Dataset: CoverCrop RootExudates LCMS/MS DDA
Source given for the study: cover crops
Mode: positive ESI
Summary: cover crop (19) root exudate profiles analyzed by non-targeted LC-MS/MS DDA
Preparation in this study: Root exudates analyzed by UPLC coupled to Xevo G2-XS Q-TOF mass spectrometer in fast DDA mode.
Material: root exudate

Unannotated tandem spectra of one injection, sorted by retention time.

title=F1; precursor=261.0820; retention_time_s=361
179.0351,34.8
178.9596,10.9
173.0569,23.1
160.0412,12.0
159.0431,22.7
155.0894,33.5
147.0458,15.4
145.0660,17.9
144.0532,19.2
139.0438,22.2
137.0635,14.6
133.0670,12.4
131.0494,100.0
127.0559,11.6
119.0958,24.8
117.0719,13.9
107.0550,14.6
105.0351,17.4
103.0554,34.5
103.0503,15.8
91.0551,24.8
85.0316,11.6

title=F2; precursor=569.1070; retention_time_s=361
512.8810,12.3
453.1409,9.3
453.1190,18.4
449.0520,9.5
421.1084,52.2
413.1191,13.2
403.0983,17.6
375.1091,20.4
375.0960,10.5
363.0722,43.3
362.8999,10.1
355.0949,12.2
355.0783,10.8
317.0738,21.3
317.0508,12.1
265.1093,32.1
229.0491,77.6
215.0529,34.1
208.0708,11.3
207.0653,100.0
149.0254,20.4
139.0403,9.5

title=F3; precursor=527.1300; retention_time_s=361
477.3755,5.7
469.1119,18.1
446.2935,6.4
435.8290,7.6
411.0410,4.8
363.0758,5.4
321.0965,8.7
304.0847,6.2
303.0979,9.2
303.0774,14.7
282.1056,12.1
281.1047,100.0
266.1163,5.1
266.1047,8.9
265.1075,92.0
247.1124,6.3
245.0424,5.2
223.0614,12.4
207.0674,62.7
190.0626,5.2
165.0157,5.6
149.0236,60.6

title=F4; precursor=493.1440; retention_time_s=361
287.0927,6.8
270.1018,3.5
269.1003,38.4
266.1123,10.6
265.1074,100.0
229.0688,16.3
207.0649,21.2
193.0498,2.5
189.0543,2.5
171.0623,3.8
149.0238,27.0

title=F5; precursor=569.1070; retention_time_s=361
512.3749,13.4
509.1493,18.5
453.1179,13.2
422.1189,13.7
421.1111,70.1
413.1256,27.3
403.1070,34.8
375.1035,42.8
364.0690,18.4
363.0687,79.6
317.0761,27.1
305.1025,13.1
266.1255,17.8
265.1077,54.7
247.0571,17.9
230.0484,12.3
229.0600,26.6
229.0474,100.0
215.0579,47.2
207.0683,81.2
149.0241,33.6
100.1120,14.3

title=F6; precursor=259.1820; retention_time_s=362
244.1977,3.7
242.1050,3.4
219.0604,3.4
216.1421,3.6
215.0663,3.3
214.2148,3.8
201.0790,6.3
178.1414,9.9
177.1485,27.9
177.1400,100.0
161.1304,3.2
150.1277,13.4
148.0975,5.8
136.9293,3.9
132.0142,3.9
119.0848,3.5
95.0597,16.8
93.0443,3.9
89.0475,6.8
68.0523,3.9
68.0486,7.4
56.0545,5.2

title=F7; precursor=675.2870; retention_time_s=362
667.4913,35.7
666.9835,69.5
666.4711,96.5
657.3392,33.9
654.4329,40.0
643.7593,73.9
613.5693,33.9
601.3052,41.7
595.2637,49.6
586.9437,40.9
578.3834,35.7
577.1721,45.2
546.4034,34.8
528.1867,100.0
524.3898,45.2
522.7308,71.3
386.1177,48.7
365.0473,58.3
289.1865,58.3
265.1098,46.1
228.0980,33.9
149.0328,45.2

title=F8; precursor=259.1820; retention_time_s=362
215.1642,5.3
199.1511,8.0
187.1164,7.3
182.1037,6.4
177.1486,22.9
177.1382,100.0
161.1250,7.5
154.0667,6.6
150.1299,31.2
149.0228,5.1
148.0479,12.6
147.0849,8.0
146.0136,12.2
146.0091,6.9
131.0885,6.7
129.0662,8.0
127.0512,5.1
120.0717,5.3
116.0792,5.0
115.0180,9.4
109.1061,5.5
95.0624,9.6

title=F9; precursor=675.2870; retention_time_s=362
666.9858,77.9
666.4775,100.0
666.4535,35.6
657.4036,36.2
657.2778,37.6
657.2554,55.0
609.9504,36.9
573.2292,44.9
562.8845,52.4
551.3234,35.6
546.8934,27.5
535.7971,29.5
512.2493,34.2
510.0938,32.9
461.8417,44.9
452.8255,51.7
451.2339,29.5
404.1414,38.3
265.1115,27.5
217.1346,36.9
143.1053,27.5
83.0910,30.9

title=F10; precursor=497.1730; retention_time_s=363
396.3274,9.2
333.2723,8.2
325.2625,6.9
324.7589,33.9
324.7480,10.1
305.0635,7.9
275.2040,6.6
268.2141,23.2
266.2166,7.6
266.1163,8.1
265.1093,89.9
248.1015,9.1
247.0979,24.4
228.1575,10.3
210.1506,11.9
208.0715,14.0
207.0656,100.0
189.0565,23.2
157.0526,8.5
149.0251,66.9
114.0960,29.3
100.1115,9.0

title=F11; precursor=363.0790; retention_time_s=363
282.1379,12.9
207.0647,22.9
189.0542,9.1
150.0263,3.3
149.0239,100.0
133.0364,2.1
121.0310,5.1

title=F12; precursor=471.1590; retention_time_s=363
452.9510,7.8
424.2849,7.7
385.1459,68.3
368.1367,9.9
367.1381,40.7
300.1180,11.4
299.1089,70.3
282.1161,7.0
282.1048,13.2
281.1001,100.0
265.1092,8.2
262.1633,5.4
213.0738,26.8
207.0740,13.3
195.0762,12.0
195.0619,38.9
171.0792,8.7
171.0717,25.1
171.0618,24.1
150.0398,5.4
149.0236,27.6
113.0277,9.4

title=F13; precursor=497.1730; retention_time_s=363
435.3337,12.5
324.7563,28.2
322.2519,8.9
268.2191,8.5
266.1061,7.3
265.1204,12.0
265.1043,64.2
247.1113,13.7
247.0965,26.0
247.0722,7.7
228.1576,12.0
220.1855,9.4
215.0886,6.8
210.1494,12.5
208.0703,15.9
207.0674,100.0
189.0548,22.8
157.0489,9.7
149.0280,31.2
149.0201,26.1
114.0986,6.7
114.0918,21.9

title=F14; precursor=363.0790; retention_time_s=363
282.1415,10.3
282.1317,4.1
208.0689,2.6
207.0645,24.0
189.0668,2.4
189.0556,14.0
150.0305,3.7
150.0238,2.1
149.0234,100.0
121.0286,4.9

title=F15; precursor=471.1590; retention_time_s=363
386.1524,18.9
385.1504,53.4
367.1468,28.7
367.1313,23.2
316.6801,8.2
299.1112,53.5
281.0999,100.0
265.1066,22.4
247.1245,8.5
213.0754,28.9
207.0672,33.6
195.0700,46.2
195.0571,13.8
189.0739,11.9
189.0590,8.9
171.0749,13.7
171.0621,46.7
157.0571,7.9
149.0297,9.8
149.0213,10.4
113.0293,10.8
113.0202,13.8

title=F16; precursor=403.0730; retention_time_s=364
339.1870,19.5
331.2209,33.1
326.2813,20.6
320.1299,12.8
319.1211,13.1
318.2226,13.7
307.0103,15.7
288.1224,12.8
273.1856,14.5
271.2133,18.6
265.1114,34.8
255.0910,13.7
247.0611,12.8
207.0677,100.0
196.1692,18.8
189.0564,17.4
179.0358,15.4
157.0896,13.7
149.0323,15.9
149.0270,47.5
114.0909,22.2
100.0756,13.5

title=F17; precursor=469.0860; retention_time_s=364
452.2482,11.2
395.3439,9.2
388.1370,12.0
368.0623,10.5
333.2663,9.2
329.1854,9.2
296.7401,10.5
281.1056,46.4
281.0956,13.4
268.2025,9.5
259.0586,10.3
254.1922,9.5
239.0753,19.6
238.1049,9.4
229.0487,100.0
207.0753,50.6
207.0626,36.9
189.0554,9.4
171.0039,11.4
149.0352,13.7
149.0231,58.7
141.0228,11.6

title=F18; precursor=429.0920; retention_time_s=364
412.2858,3.0
355.0790,7.0
298.0411,4.8
297.0435,12.1
297.0295,8.9
263.0875,3.6
243.2244,5.3
243.2100,3.4
242.2111,4.8
223.0608,3.5
207.0656,19.7
206.0578,4.6
206.0490,2.9
205.0495,44.3
189.0626,6.5
189.0531,11.4
150.0329,3.1
150.0247,3.8
149.0235,100.0
142.1253,3.3
133.0309,3.5
121.0285,7.0

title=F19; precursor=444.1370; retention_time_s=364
403.0995,46.4
362.1438,53.2
346.0631,19.5
345.0648,57.6
345.0523,100.0
326.2848,17.7
304.1182,12.0
300.0995,12.5
295.1951,13.8
288.0087,11.6
287.0158,11.1
287.0026,13.2
273.0736,45.1
265.1054,10.7
245.0476,14.5
238.0882,18.8
207.0656,26.3
193.0600,10.5
186.1328,12.0
148.1239,18.4
129.0906,13.4
114.0912,35.0

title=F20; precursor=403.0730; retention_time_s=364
386.2582,20.3
386.1840,31.6
331.2051,22.6
265.1104,75.2
255.0881,20.3
249.1247,28.5
247.0588,45.4
245.1526,22.9
237.0840,24.2
229.0511,60.1
207.0638,97.3
157.0910,30.3
157.0511,20.3
155.1295,22.0
150.0325,38.9
149.0321,100.0
149.0230,56.3
149.0162,26.3
135.0428,20.8
100.0794,34.2
83.0919,66.6
70.9585,28.1

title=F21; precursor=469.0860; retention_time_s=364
432.2151,32.8
429.1788,20.7
388.1566,19.5
322.2204,19.5
318.7734,19.8
296.7431,20.4
281.1018,57.2
246.0524,19.8
237.0732,21.7
229.0586,44.3
229.0469,100.0
215.0651,32.8
215.0492,20.7
207.0712,58.3
207.0603,47.1
189.0557,19.5
166.1360,21.4
160.1141,17.2
157.1020,17.5
149.0286,23.7
149.0199,25.3
121.0639,17.8

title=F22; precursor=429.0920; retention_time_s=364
371.0702,3.1
356.0950,3.8
355.0824,5.8
348.1666,3.8
342.1766,3.2
298.0427,4.6
297.0538,5.0
297.0423,21.8
263.0929,4.6
243.2236,4.0
243.2133,6.4
242.2153,11.6
223.0724,4.0
223.0630,3.1
222.1107,3.5
207.0725,9.6
207.0609,9.1
205.0517,50.5
189.0570,13.3
149.0249,100.0
142.0822,5.8
121.0218,3.2

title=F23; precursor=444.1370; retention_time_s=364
403.1026,63.8
381.1249,44.0
362.1443,30.0
345.0693,46.1
345.0546,100.0
326.2858,41.5
295.1924,44.2
287.0121,44.8
268.2165,45.1
265.1083,29.9
247.0578,34.0
238.0556,31.3
229.0520,29.8
207.0630,30.2
196.1708,30.6
195.1427,29.8
194.0570,28.6
149.0244,32.1
147.1194,27.2
126.0911,29.9
114.0913,34.8
85.0382,30.6

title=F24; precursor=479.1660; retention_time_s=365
436.2116,7.5
436.1937,5.2
435.2040,100.0
406.2253,26.0
381.1199,9.2
337.1302,31.6
313.1261,4.8
293.1425,7.9
293.1277,8.0
292.1385,11.8
287.1417,5.2
286.0838,5.4
265.1125,6.7
237.0827,4.0
229.0487,7.7
221.1956,4.0
207.0712,5.3
207.0642,4.3
183.0683,4.5
149.0242,4.2
114.0926,12.0
100.0770,4.3

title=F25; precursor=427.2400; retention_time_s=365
410.1929,9.3
371.2227,10.7
346.1341,7.8
322.6711,13.2
307.2490,8.2
304.2105,11.3
302.1232,9.7
269.1326,19.0
242.2134,100.0
207.0779,7.2
207.0667,7.5
189.0142,7.0
176.1391,11.7
167.0795,7.8
166.0930,7.0
149.0934,9.8
149.0196,21.4
142.1274,30.1
142.1217,73.5
119.0851,7.8
114.0943,14.1
101.0676,7.2

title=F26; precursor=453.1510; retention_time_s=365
453.1496,5.0
412.1383,2.6
407.2188,2.8
367.1884,5.2
305.7191,2.9
296.2401,5.0
226.1843,2.4
207.0677,3.3
196.1730,3.0
178.1190,2.7
172.0683,3.5
171.0659,100.0
149.0221,6.3
148.0382,2.5
139.0377,2.8
126.1009,2.2
114.0935,7.8
113.0309,16.6
113.0225,40.5
111.0440,3.1
103.0381,5.1
85.0192,3.0

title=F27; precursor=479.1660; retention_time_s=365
448.1965,4.2
443.2509,5.0
436.2004,21.9
435.2001,100.0
406.2164,18.5
393.1791,5.0
377.1549,12.1
370.1658,4.8
337.1372,17.3
337.1222,8.0
314.1234,5.0
293.1478,13.4
292.1331,10.2
265.1062,12.2
232.0301,5.4
208.0724,5.4
207.0665,12.8
155.1338,11.0
149.0280,7.9
149.0169,4.5
145.0773,5.3
114.0893,6.1

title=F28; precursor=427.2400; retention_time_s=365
419.3110,9.1
409.2681,10.0
359.7532,13.5
346.1402,11.2
328.2101,12.8
305.1592,9.5
280.1744,10.8
267.2088,8.2
261.1302,10.2
242.2119,100.0
232.0224,14.6
222.1423,14.8
210.1511,11.7
209.1446,9.5
208.1520,8.9
207.0635,11.1
186.1171,11.9
175.1139,9.1
160.1336,8.0
149.0218,10.7
142.1242,94.5
139.0945,9.1

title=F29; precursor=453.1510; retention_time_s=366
453.1522,4.0
407.1946,2.8
353.2429,2.6
353.0787,2.8
341.2448,2.9
266.2077,3.0
251.0954,2.6
241.1683,3.3
228.1602,3.2
210.1479,4.0
209.1684,2.6
207.0767,4.0
207.0634,2.4
189.0777,2.4
172.0666,6.8
171.0666,100.0
161.0775,2.6
114.0950,3.7
113.0306,20.8
113.0232,33.9
103.0395,3.4
74.0624,2.6

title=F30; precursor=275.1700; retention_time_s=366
189.0968,23.5
183.1267,13.1
183.1032,36.0
159.1214,44.6
158.9746,12.2
157.1035,17.4
155.0834,13.4
149.0936,21.0
149.0300,21.1
143.0923,18.6
134.0799,21.6
133.1024,50.3
131.0889,72.4
129.0716,22.9
128.0625,17.4
119.0938,18.3
119.0847,64.3
117.0654,13.7
107.0860,25.9
105.0726,100.0
93.0688,30.6
91.0528,60.3
